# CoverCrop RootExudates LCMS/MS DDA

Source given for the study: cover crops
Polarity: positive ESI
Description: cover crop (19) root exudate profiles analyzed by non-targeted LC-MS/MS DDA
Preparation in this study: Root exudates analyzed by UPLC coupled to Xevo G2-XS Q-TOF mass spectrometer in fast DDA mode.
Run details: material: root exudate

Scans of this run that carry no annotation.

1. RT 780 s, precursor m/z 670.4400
642.7032 [999]
404.3137 [709]

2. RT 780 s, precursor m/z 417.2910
377.2816 [379]
376.2770 [400]
368.3481 [263]
367.2529 [252]
330.2937 [379]
292.8473 [294]
274.1762 [252]
261.1150 [273]
259.0898 [526]
255.2168 [273]
207.1255 [263]
190.1800 [315]
189.1697 [315]
178.0756 [284]
175.0612 [673]
173.0406 [252]
163.0663 [417]
163.0539 [433]
161.0386 [347]
151.0529 [357]
139.1385 [284]
133.0637 [294]
120.0935 [673]
105.0642 [263]
97.0979 [999]
95.0954 [252]
93.0756 [242]
83.0855 [515]

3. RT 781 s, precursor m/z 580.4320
577.9507 [186]
566.6851 [176]
562.4441 [509]
554.3254 [206]
544.4694 [274]
544.3622 [186]
541.3527 [284]
535.2927 [323]
457.3538 [186]
410.3044 [176]
409.2921 [999]
396.2750 [176]
382.2615 [186]
363.8094 [196]
353.7560 [186]
341.2353 [186]
301.0667 [196]
285.1178 [274]
270.2208 [196]
249.1757 [215]
249.1178 [196]
214.1067 [284]
213.1290 [235]
213.0840 [215]
181.0867 [294]
173.9769 [382]

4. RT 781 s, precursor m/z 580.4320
562.5221 [918]
562.4409 [789]
545.4731 [451]
535.3159 [306]
535.2947 [999]
522.3489 [306]
513.9568 [306]
513.3902 [355]
507.3535 [628]
494.2161 [403]
483.3626 [677]
465.8520 [419]
457.3561 [387]
421.9936 [387]
410.2982 [403]
409.3091 [338]
409.2966 [419]
391.3351 [322]
384.8810 [371]
383.8752 [532]
382.2580 [596]
336.2458 [451]
301.2165 [403]
281.1501 [306]
268.9092 [355]
216.1093 [322]
147.1194 [306]
105.0725 [403]

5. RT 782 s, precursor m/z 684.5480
684.5546 [403]
668.5367 [195]
667.5461 [493]
667.5283 [410]
586.4996 [59]
579.4904 [67]
415.2524 [177]
386.3826 [75]
385.3678 [300]
372.2340 [85]
342.3474 [71]
341.3379 [83]
297.3171 [71]
265.1615 [75]
254.2985 [128]
221.1545 [65]
221.1424 [187]
177.1162 [301]
145.0618 [79]
133.0859 [999]
117.1017 [199]
111.1178 [105]
99.1268 [103]
97.1008 [156]
89.0598 [466]
85.0993 [81]
83.0910 [65]
59.0492 [57]

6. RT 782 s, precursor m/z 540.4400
523.4562 [691]
523.4166 [184]
523.3223 [166]
522.4714 [264]
522.4518 [999]
505.4485 [166]
494.4426 [184]
466.4285 [202]
384.3764 [221]
328.1965 [196]
264.1615 [147]
226.9285 [147]
196.8695 [257]
177.1108 [325]
175.1207 [270]
174.1154 [153]
174.1066 [236]
157.0890 [147]
156.1110 [245]
156.1017 [411]
152.9211 [190]
138.0929 [644]
133.0945 [202]
133.0814 [257]
127.1005 [343]
126.0929 [349]
115.0731 [147]
95.0510 [306]

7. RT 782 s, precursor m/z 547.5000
530.5065 [49]
530.4889 [29]
530.4413 [78]
529.4948 [25]
513.4696 [29]
503.2877 [52]
399.1555 [25]
361.1844 [25]
348.2556 [41]
323.0862 [29]
307.1879 [27]
289.2149 [27]
273.2181 [29]
237.1452 [29]
232.0504 [35]
228.2224 [121]
227.2154 [262]
227.2043 [82]
213.0827 [26]
211.1873 [127]
210.1885 [999]
210.1799 [354]
195.1896 [49]
135.0817 [27]
85.1109 [83]

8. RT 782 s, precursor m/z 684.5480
684.5458 [147]
668.5469 [326]
667.6805 [61]
667.5364 [999]
643.4030 [60]
491.4449 [78]
415.2527 [320]
353.2978 [52]
341.3420 [308]
327.2115 [79]
309.1844 [112]
297.3203 [73]
265.1725 [70]
254.2905 [66]
184.2192 [58]
178.1061 [84]
177.1168 [255]
177.1085 [195]
175.1035 [69]
169.1915 [85]
139.1493 [87]
133.0868 [801]
131.0739 [96]
117.0939 [76]
91.0763 [101]
89.0594 [319]
87.0457 [60]
57.0776 [50]

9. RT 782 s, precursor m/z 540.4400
522.4549 [999]
475.4400 [85]
455.3358 [75]
454.1641 [78]
426.3936 [85]
423.2157 [85]
330.1231 [82]
327.2206 [315]
327.2079 [82]
269.1840 [71]
239.1490 [92]
213.1137 [82]
177.1131 [85]
174.1153 [156]
165.0190 [102]
158.0817 [78]
156.1109 [262]
156.1013 [354]
144.1154 [78]
144.1059 [132]
139.9088 [88]
138.0901 [279]
133.0860 [349]
126.0939 [197]
121.0725 [132]
110.0966 [71]
95.0476 [95]
79.0592 [95]

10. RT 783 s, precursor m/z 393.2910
375.2032 [233]
364.0963 [266]
354.7290 [300]
349.1802 [344]
344.3364 [233]
317.9674 [633]
295.2458 [311]
292.3071 [266]
236.1436 [344]
231.2151 [322]
225.0947 [278]
215.1485 [255]
210.1333 [255]
197.1145 [333]
189.1548 [289]
165.1656 [311]
163.1490 [270]
151.1039 [311]
150.1278 [366]
149.1439 [278]
149.1345 [999]
137.1329 [322]
135.1219 [555]
119.0905 [466]
107.0866 [222]
105.0706 [266]
81.0739 [322]
74.1028 [278]

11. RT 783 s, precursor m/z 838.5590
838.5592 [999]
802.6270 [13]
753.5580 [16]
746.1455 [11]
722.4816 [13]
711.4811 [12]
621.3965 [14]
563.3960 [14]
562.1486 [12]
539.8927 [17]
511.3825 [11]
477.2126 [16]
429.0998 [15]
428.7894 [28]
425.2797 [24]
416.7464 [13]
398.3172 [23]
397.3100 [11]
368.2149 [24]
359.0666 [20]
358.0772 [13]
329.1764 [11]
289.1186 [13]
270.7164 [44]
267.1948 [11]
256.2320 [12]
225.0810 [11]
133.0866 [11]

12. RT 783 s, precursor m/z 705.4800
697.4454 [487]
687.4534 [487]
683.7737 [634]
676.7340 [487]
669.0803 [512]
663.4524 [439]
656.9075 [512]
645.4996 [439]
637.3952 [439]
634.4976 [634]
612.9236 [487]
605.3817 [487]
582.3795 [512]
562.0287 [585]
488.3280 [463]
466.4470 [439]
460.9261 [487]
457.4648 [439]
371.0333 [804]
359.7173 [512]
349.2616 [658]
324.2210 [512]
319.1790 [439]
217.1789 [439]
217.0920 [999]
210.1432 [439]
125.0972 [536]
81.0315 [439]

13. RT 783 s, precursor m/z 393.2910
376.3316 [303]
359.2611 [359]
347.2588 [386]
344.3577 [400]
343.3434 [331]
338.1983 [469]
260.7760 [345]
247.2397 [607]
233.1509 [414]
231.0224 [359]
229.1426 [427]
218.1712 [359]
205.1912 [331]
177.1641 [551]
165.0545 [372]
163.1552 [317]
151.1454 [676]
151.0596 [303]
149.1382 [317]
137.1427 [331]
133.1015 [372]
123.1189 [999]
121.1009 [303]
109.1064 [359]
107.0918 [593]
99.0431 [317]
95.0810 [326]
69.0695 [331]

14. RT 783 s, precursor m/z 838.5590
838.5606 [999]
826.0286 [13]
809.5404 [18]
804.4822 [16]
797.4158 [13]
784.3659 [18]
775.8363 [25]
771.4208 [23]
754.7076 [14]
754.3719 [82]
688.3702 [13]
613.4714 [16]
525.2429 [14]
507.1147 [17]
466.3607 [15]
457.2896 [19]
446.3629 [15]
441.0732 [16]
421.0329 [18]
388.2684 [15]
339.2878 [14]
333.1703 [13]
280.1995 [16]
161.1165 [16]
133.0850 [18]

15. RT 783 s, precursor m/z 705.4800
694.4260 [266]
673.8553 [266]
669.5129 [266]
643.8750 [266]
583.3651 [253]
572.2928 [354]
565.5171 [278]
559.3835 [228]
547.4453 [240]
534.8815 [999]
533.4342 [253]
526.4885 [304]
517.2492 [291]
468.3183 [266]
461.2635 [329]
428.3095 [253]
400.8691 [316]
400.2503 [278]
368.2188 [266]
347.2541 [354]
336.1957 [253]
301.0810 [253]
291.2813 [228]
271.1260 [253]
208.1190 [253]
165.0949 [380]
130.0359 [228]
87.0666 [266]

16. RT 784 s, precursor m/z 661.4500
661.4446 [999]
645.9317 [62]
643.3840 [45]
622.1323 [49]
618.4670 [87]
611.3047 [47]
607.4053 [99]
578.3660 [54]
573.3953 [47]
530.4154 [54]
525.8481 [74]
507.0488 [45]
472.3502 [52]
442.3528 [47]
345.2146 [64]
280.1116 [47]
280.0980 [54]
279.0976 [84]
211.1691 [49]
116.0599 [74]
102.0644 [45]

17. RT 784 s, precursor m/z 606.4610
573.2646 [419]
564.9932 [819]
550.2768 [419]
549.4016 [639]
534.3800 [399]
525.6182 [419]
523.7697 [500]
453.7503 [399]
445.2588 [399]
438.2502 [999]
422.3104 [639]
407.3492 [379]
353.1559 [379]
350.3024 [479]
344.0670 [419]
323.2997 [399]
322.1196 [479]
308.1931 [479]
294.2042 [379]
289.1673 [479]
285.1073 [500]
269.1269 [399]
231.0608 [359]
195.1262 [539]
165.1156 [399]
114.0904 [399]
90.0563 [559]
89.1104 [539]

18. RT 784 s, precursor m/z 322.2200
307.1416 [146]
306.2283 [110]
282.2209 [105]
281.0490 [999]
279.2015 [105]
279.1890 [110]
266.1996 [125]
266.0968 [94]
265.0246 [204]
254.1010 [152]
249.9823 [120]
248.9822 [105]
238.1173 [115]
235.1330 [110]
233.1196 [105]
226.0684 [94]
172.0731 [94]
95.0857 [94]

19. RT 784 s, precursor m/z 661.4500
604.3674 [309]
562.9848 [838]
535.2859 [264]
526.4207 [279]
519.1377 [294]
473.3497 [309]
438.9671 [264]
409.2747 [808]
404.2354 [999]
403.3206 [279]
395.2275 [264]
347.1669 [264]
307.1947 [264]
291.2319 [514]
261.2585 [382]
210.9804 [264]
124.0914 [279]
117.0905 [264]

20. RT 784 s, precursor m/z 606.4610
567.3746 [571]
567.3577 [594]
566.3672 [764]
566.3493 [476]
552.5003 [476]
551.3198 [523]
543.2505 [452]
532.8555 [428]
495.2600 [476]
481.3834 [476]
477.9323 [642]
439.2127 [452]
424.2232 [666]
421.3471 [666]
394.1273 [428]
365.3397 [999]
354.3517 [547]
354.3348 [428]
351.1711 [452]
349.1954 [452]
307.1882 [523]
290.1534 [428]
285.1034 [428]
282.2830 [523]
251.0446 [452]
133.0822 [476]

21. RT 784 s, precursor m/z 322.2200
322.2173 [999]
316.1674 [270]
306.1390 [270]
293.1127 [608]
291.1121 [378]
282.0623 [324]
281.0510 [891]
279.1224 [297]
266.0253 [743]
265.0243 [284]
264.1746 [540]
248.9976 [297]
240.1293 [270]
233.1127 [257]
198.1382 [365]
195.1119 [365]
191.1189 [378]
191.0699 [527]
166.0763 [486]
151.0566 [378]
146.1132 [554]
127.0697 [311]
111.0523 [270]
107.0872 [270]
107.0529 [351]
91.0571 [324]
71.0499 [365]

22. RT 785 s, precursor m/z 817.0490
817.0529 [999]
781.4720 [15]
776.4624 [36]
761.5045 [17]
737.9955 [14]
736.3796 [28]
699.4821 [16]
606.9512 [14]
602.4481 [17]
579.4272 [30]
574.1242 [21]
547.3679 [14]
429.0735 [19]
413.2536 [16]
387.9186 [17]
387.0928 [26]
367.2707 [16]
309.1959 [29]
306.7173 [14]
299.2008 [14]
295.8172 [21]
281.0508 [14]
233.1695 [25]
213.1264 [18]
188.0491 [19]
176.1396 [14]
173.1266 [25]
117.0909 [15]

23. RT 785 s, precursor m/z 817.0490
817.0497 [999]
798.6439 [11]
765.0473 [18]
760.0952 [12]
699.9096 [12]
687.4777 [12]
673.8580 [16]
672.5026 [16]
670.7566 [22]
668.4722 [16]
620.4261 [26]
589.3974 [10]
584.8509 [14]
563.3744 [13]
548.5407 [11]
513.7557 [14]
464.7726 [11]
427.3052 [17]
423.3080 [15]
407.3019 [10]
383.2099 [12]
363.2333 [10]
341.0256 [10]
319.2228 [12]
305.1969 [12]
253.0237 [11]
129.0509 [12]
101.0951 [20]

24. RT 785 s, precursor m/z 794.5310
794.5366 [999]
766.4628 [18]
758.2877 [33]
718.1960 [13]
686.0458 [10]
672.1875 [8]
648.8464 [10]
625.5563 [8]
618.4509 [10]
597.3866 [14]
557.0728 [24]
532.4982 [19]
504.5220 [14]
490.3164 [11]
489.2335 [8]
459.1936 [8]
458.2880 [8]
418.3239 [8]
405.1554 [8]
252.2031 [14]
183.2112 [9]
174.1197 [8]
87.0468 [20]

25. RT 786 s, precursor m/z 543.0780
526.4804 [416]
526.3859 [375]
515.2624 [437]
511.4171 [416]
498.4435 [624]
458.2032 [416]
457.0185 [437]
403.1906 [375]
372.3006 [500]
365.2593 [437]
319.1900 [583]
291.1804 [999]
261.1074 [375]
247.0762 [416]
163.1112 [458]
162.1314 [375]
129.0563 [479]
119.0889 [500]
107.0617 [458]
101.0925 [375]

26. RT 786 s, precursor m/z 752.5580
735.5464 [160]
734.5495 [215]
582.4735 [151]
565.4713 [190]
564.4697 [394]
564.4522 [190]
514.3412 [325]
514.3250 [91]
497.3441 [127]
496.3400 [999]
484.3881 [260]
484.3663 [136]
483.3929 [111]
483.3733 [347]
403.1244 [130]
397.2224 [112]
355.0634 [124]
349.2699 [151]
343.0863 [202]
313.2864 [160]
253.1989 [311]
252.2061 [461]
252.1929 [894]
227.1342 [118]
227.1232 [200]
171.1118 [124]
170.1212 [196]
152.1078 [360]

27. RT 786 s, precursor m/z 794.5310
794.5367 [999]
779.0472 [12]
753.3218 [15]
738.4514 [8]
737.2191 [11]
732.5199 [8]
727.9507 [11]
673.6637 [10]
635.0544 [11]
632.4361 [20]
593.4985 [9]
592.5005 [8]
590.1847 [8]
561.2888 [18]
538.1506 [10]
507.3723 [20]
434.1642 [9]
431.4641 [8]
420.2489 [10]
411.2554 [16]
392.4666 [19]
390.2902 [11]
325.1407 [13]
311.1615 [8]
271.7029 [9]
219.0191 [9]
206.1411 [12]
117.0513 [8]

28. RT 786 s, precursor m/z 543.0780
526.4619 [444]
526.3925 [370]
509.4380 [333]
507.3898 [333]
483.0150 [333]
461.3041 [722]
420.2426 [352]
418.3372 [444]
415.3101 [444]
412.1626 [555]
411.1916 [963]
408.9771 [685]
347.8414 [370]
301.1939 [389]
301.1299 [352]
297.1786 [537]
260.8551 [500]
255.2045 [352]
233.0815 [352]
223.1820 [999]
207.1413 [537]
207.0837 [370]
191.0264 [444]
184.9939 [463]
163.1403 [352]
73.0298 [407]

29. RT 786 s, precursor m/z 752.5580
752.5677 [427]
735.5630 [94]
734.5593 [88]
729.4548 [58]
576.2430 [60]
565.4751 [123]
564.4702 [360]
564.4482 [205]
497.3312 [336]
496.3290 [473]
483.3700 [146]
483.3564 [187]
418.0983 [107]
396.2394 [90]
396.2122 [56]
355.0870 [78]
253.2123 [77]
253.1994 [111]
252.1990 [999]
238.1935 [94]
238.1826 [66]
227.1330 [96]
152.1222 [98]
152.1101 [480]
138.1002 [96]
135.1142 [54]
135.0615 [86]
93.0752 [60]

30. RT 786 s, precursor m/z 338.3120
321.1836 [555]
297.1047 [666]
297.0681 [622]
296.1582 [488]
254.1010 [422]
252.0977 [622]
249.1048 [843]
237.1147 [533]
215.1417 [688]
213.0742 [622]
212.1478 [577]
194.0892 [422]
185.1221 [622]
182.1213 [533]
156.1410 [488]
139.1496 [444]
136.0825 [488]
133.1036 [622]
131.0924 [555]
109.1122 [799]
109.1023 [444]
107.0867 [999]
96.0886 [444]
95.0895 [577]
86.0612 [444]
83.0859 [821]
79.0534 [511]
69.0657 [666]

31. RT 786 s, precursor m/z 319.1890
305.2208 [137]
305.1236 [595]
303.7513 [465]
291.1998 [137]
291.1126 [745]
291.0997 [152]
290.1427 [282]
290.1021 [152]
279.2413 [198]
279.1033 [999]
279.0888 [145]
276.0872 [709]
258.1832 [557]
258.0912 [206]
251.0910 [137]
232.1228 [595]
221.1236 [341]
221.1113 [160]
215.2722 [183]
201.0456 [763]
175.1824 [145]
159.0762 [145]
145.1022 [183]
137.0960 [358]
91.0575 [183]
72.0432 [214]

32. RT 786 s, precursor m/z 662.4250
645.4897 [512]
626.9415 [768]
624.4717 [845]
621.3232 [640]
619.8525 [999]
619.0004 [512]
607.3860 [487]
606.1058 [538]
594.3721 [717]
584.5417 [845]
581.2756 [589]
569.3036 [666]
539.9080 [487]
527.3159 [922]
519.3261 [512]
482.2538 [461]
480.2549 [487]
474.3488 [461]
469.3910 [564]
402.8116 [743]
395.1781 [692]
355.8938 [743]
339.8053 [512]
279.0398 [461]
223.0647 [487]
213.1883 [538]
175.1314 [512]
155.0795 [538]

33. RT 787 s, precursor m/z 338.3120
321.3160 [231]
321.2635 [209]
310.2496 [274]
297.1419 [549]
269.1007 [274]
256.2636 [505]
237.0772 [307]
213.2122 [231]
206.9395 [209]
177.0858 [252]
157.9942 [406]
154.1320 [395]
152.0801 [241]
149.1339 [285]
144.0881 [241]
142.1264 [231]
137.1318 [296]
135.1222 [999]
128.1139 [274]
111.1207 [285]
100.0767 [318]
90.9741 [231]
83.0871 [395]
83.0565 [428]
81.0659 [198]
79.0544 [362]
72.0821 [198]
67.0589 [648]

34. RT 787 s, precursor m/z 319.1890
314.1521 [225]
305.1262 [999]
304.1124 [213]
302.2564 [213]
291.1207 [202]
290.1076 [471]
279.0963 [954]
279.0818 [213]
279.0648 [213]
277.0906 [202]
276.1773 [213]
276.0898 [225]
263.1617 [438]
263.0979 [292]
234.1305 [281]
230.1049 [213]
220.1074 [236]
207.1750 [348]
207.1059 [269]
201.0462 [719]
200.1422 [247]
187.0135 [225]
175.0280 [258]
168.1469 [202]
165.0282 [292]
153.0782 [236]
124.0914 [236]
100.0730 [225]

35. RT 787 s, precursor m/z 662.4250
645.6260 [474]
639.9109 [500]
633.7287 [924]
607.4252 [549]
603.3186 [525]
578.5049 [649]
576.1716 [474]
570.3472 [500]
565.6273 [549]
564.5108 [500]
542.4045 [824]
536.3198 [724]
524.6584 [674]
515.3818 [999]
511.3902 [474]
446.2776 [525]
431.2780 [474]
430.3037 [649]
381.1133 [774]
375.7688 [574]
340.9015 [525]
336.9541 [699]
303.1072 [525]
301.0850 [649]
176.1369 [500]
151.0728 [500]
148.9251 [500]
74.0992 [999]

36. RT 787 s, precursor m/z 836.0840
836.0932 [540]
794.5349 [299]
765.4647 [264]
684.3065 [253]
680.4542 [666]
677.4510 [896]
667.4254 [471]
641.4376 [264]
621.4225 [459]
599.5035 [436]
507.0952 [517]
494.6805 [322]
448.3872 [585]
401.2936 [264]
389.2024 [299]
369.2380 [769]
358.0657 [495]
357.0848 [322]
357.0638 [471]
355.0724 [999]
296.1000 [299]
281.1989 [907]
262.2437 [344]
214.1404 [333]
206.1357 [241]
175.1413 [494]
173.1126 [253]
115.0775 [276]

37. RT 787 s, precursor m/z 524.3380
483.3626 [606]
483.2571 [606]
482.4846 [545]
475.3666 [787]
443.2445 [999]
441.8295 [545]
367.3620 [545]
318.7593 [757]
312.9958 [606]
303.8492 [606]
298.3087 [606]
285.1472 [726]
245.0820 [545]
193.1150 [606]
135.0813 [757]
132.0360 [545]

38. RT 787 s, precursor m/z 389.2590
389.2635 [999]
381.9326 [254]
372.2820 [476]
371.3505 [215]
371.2750 [215]
347.3391 [207]
315.2261 [246]
308.2101 [238]
305.0751 [192]
301.1884 [184]
267.0290 [231]
253.9210 [192]
217.1066 [338]
207.8863 [338]
204.0814 [169]
203.0914 [638]
191.0916 [223]
189.0764 [523]
187.0715 [161]
175.0556 [438]
162.0529 [192]
160.0542 [169]
153.0386 [207]
149.0340 [169]
147.1169 [307]
146.0982 [154]
111.1251 [269]
55.0555 [169]

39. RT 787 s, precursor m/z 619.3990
619.3918 [999]
612.3427 [162]
607.8533 [197]
607.7216 [351]
579.3878 [180]
560.2872 [171]
556.4377 [282]
473.2591 [222]
450.2441 [197]
449.2897 [171]
437.2425 [171]
385.6558 [180]
363.2575 [197]
362.0067 [154]
313.0055 [171]
298.1478 [197]
269.1873 [162]
261.9423 [180]
229.1965 [154]
223.1381 [162]
147.9552 [154]
89.0538 [256]

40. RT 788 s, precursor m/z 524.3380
484.3051 [390]
483.2923 [328]
442.1994 [281]
394.2709 [562]
382.2123 [484]
381.1323 [468]
311.9825 [281]
285.1664 [375]
285.1495 [281]
285.1288 [281]
283.1699 [375]
278.2366 [375]
254.2527 [375]
221.1499 [390]
165.1307 [827]
156.1097 [468]
134.9514 [328]
111.1194 [562]
107.0872 [999]

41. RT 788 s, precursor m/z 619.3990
619.3912 [999]
602.3806 [293]
578.4501 [260]
559.3038 [239]
512.2269 [402]
478.0851 [260]
473.3779 [195]
410.2803 [532]
409.2105 [271]
380.7390 [260]
365.2852 [206]
346.7578 [413]
345.3319 [391]
336.7326 [195]
335.1999 [217]
320.2558 [206]
293.1598 [239]
279.1566 [478]
273.1133 [358]
264.2271 [217]
205.1138 [195]
196.0886 [195]
157.1246 [217]
105.0675 [206]

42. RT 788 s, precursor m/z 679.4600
663.4696 [514]
661.4722 [397]
641.1354 [352]
635.2821 [382]
633.3516 [411]
620.4653 [558]
615.3736 [338]
612.5137 [367]
599.4951 [338]
592.3449 [323]
523.3915 [999]
513.0942 [367]
510.3588 [411]
509.3594 [779]
391.2010 [323]
367.2412 [323]
354.2412 [309]
335.2212 [309]
276.1197 [294]
275.1939 [294]
221.1614 [294]
199.1647 [456]
197.2321 [294]
185.1226 [808]
183.1136 [367]
175.1347 [294]
157.1243 [426]
117.0908 [294]

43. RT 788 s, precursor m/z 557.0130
516.4158 [999]
515.3984 [666]
505.4046 [370]
462.4024 [666]
414.8412 [351]
387.1151 [407]
386.9810 [925]
363.1832 [500]
342.1342 [500]
319.2326 [333]
299.2564 [444]
127.0805 [333]
112.1159 [333]
102.9264 [370]
89.0589 [388]
83.0887 [333]

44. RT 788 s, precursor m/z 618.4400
618.4420 [999]
601.5444 [216]
590.0436 [180]
573.4835 [207]
561.3660 [162]
556.4452 [216]
537.9797 [207]
534.2198 [162]
533.3751 [162]
450.2681 [198]
430.9317 [216]
429.1636 [180]
387.2352 [234]
325.1120 [189]
313.2808 [298]
212.9857 [180]
143.1041 [234]

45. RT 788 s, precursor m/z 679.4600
660.4235 [446]
654.5031 [399]
651.3782 [292]
639.3766 [307]
627.7844 [323]
593.4613 [307]
537.3812 [999]
519.3715 [553]
519.3488 [430]
505.3839 [353]
491.3665 [307]
491.3439 [384]
477.3181 [323]
428.9088 [415]
377.2680 [384]
372.0909 [630]
367.2440 [630]
367.2141 [384]
363.2354 [338]
354.2386 [399]
353.2390 [648]
353.2260 [307]
315.1520 [307]
279.0983 [384]
261.1035 [307]
225.1512 [384]
162.9374 [399]
117.0897 [553]

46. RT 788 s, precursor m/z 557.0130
526.6700 [999]
516.2413 [419]
511.2130 [360]
474.9343 [459]
456.1929 [799]
424.3153 [419]
372.2356 [360]
329.1320 [360]
314.2301 [559]
302.1811 [400]
282.2754 [360]
280.0956 [360]
139.0379 [400]
135.0909 [360]
117.0055 [439]
85.0107 [360]

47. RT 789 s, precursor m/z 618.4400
610.9028 [581]
578.4551 [363]
528.8116 [363]
527.4904 [490]
505.3363 [490]
462.6505 [345]
449.3046 [999]
447.3104 [508]
414.1303 [472]
407.3233 [527]
314.1256 [327]
307.1941 [436]
287.1557 [381]
279.1205 [399]
266.9251 [944]
161.0175 [345]
106.9608 [436]

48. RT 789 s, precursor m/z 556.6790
546.8615 [413]
540.4652 [543]
538.4559 [739]
538.4376 [434]
517.2396 [717]
517.2227 [413]
516.2498 [999]
516.2227 [413]
471.0863 [565]
427.1474 [478]
372.2428 [739]
371.2216 [456]
361.2506 [456]
351.8502 [782]
338.1318 [456]
327.2564 [391]
327.2003 [434]
299.1641 [543]
295.1720 [565]
279.1013 [391]
234.1469 [500]
193.0889 [565]
167.1411 [456]
157.8768 [586]
137.0184 [456]
133.0835 [391]
89.0565 [521]
83.0854 [478]

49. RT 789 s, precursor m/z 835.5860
835.5854 [578]
818.4960 [505]
810.9313 [312]
795.5445 [602]
667.4509 [505]
667.3619 [333]
621.4677 [247]
615.3181 [247]
563.4694 [290]
505.1052 [516]
503.2208 [258]
503.1360 [322]
492.0555 [333]
432.0821 [258]
389.2508 [279]
377.2237 [398]
357.0757 [473]
356.0749 [634]
355.0815 [784]
299.1131 [236]
295.2176 [387]
284.0535 [387]
243.1561 [624]
243.1492 [247]
221.0996 [999]
185.8587 [365]
185.1208 [269]
151.0821 [301]

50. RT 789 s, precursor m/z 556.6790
540.0497 [540]
518.3178 [891]
516.3068 [972]
515.4280 [891]
514.3224 [729]
508.3874 [567]
498.3239 [486]
483.2650 [999]
469.2412 [486]
405.3499 [675]
359.2507 [648]
301.1360 [783]
283.2574 [918]
279.0921 [594]
275.0871 [567]
251.1895 [810]
135.0798 [513]

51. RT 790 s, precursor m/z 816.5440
816.5399 [999]
783.5431 [19]
777.5054 [38]
759.4797 [18]
743.5479 [43]
734.2521 [21]
724.5233 [19]
710.9408 [18]
674.0068 [20]
585.5240 [21]
557.7231 [19]
518.3912 [21]
497.3226 [18]
491.3278 [37]
489.3502 [38]
488.8542 [18]
441.3046 [28]
428.3001 [19]
394.0491 [22]
355.0746 [18]
289.2086 [33]
281.0484 [18]
275.8421 [26]
238.1492 [46]
159.1190 [25]
155.1061 [20]
131.0660 [18]
121.0974 [18]
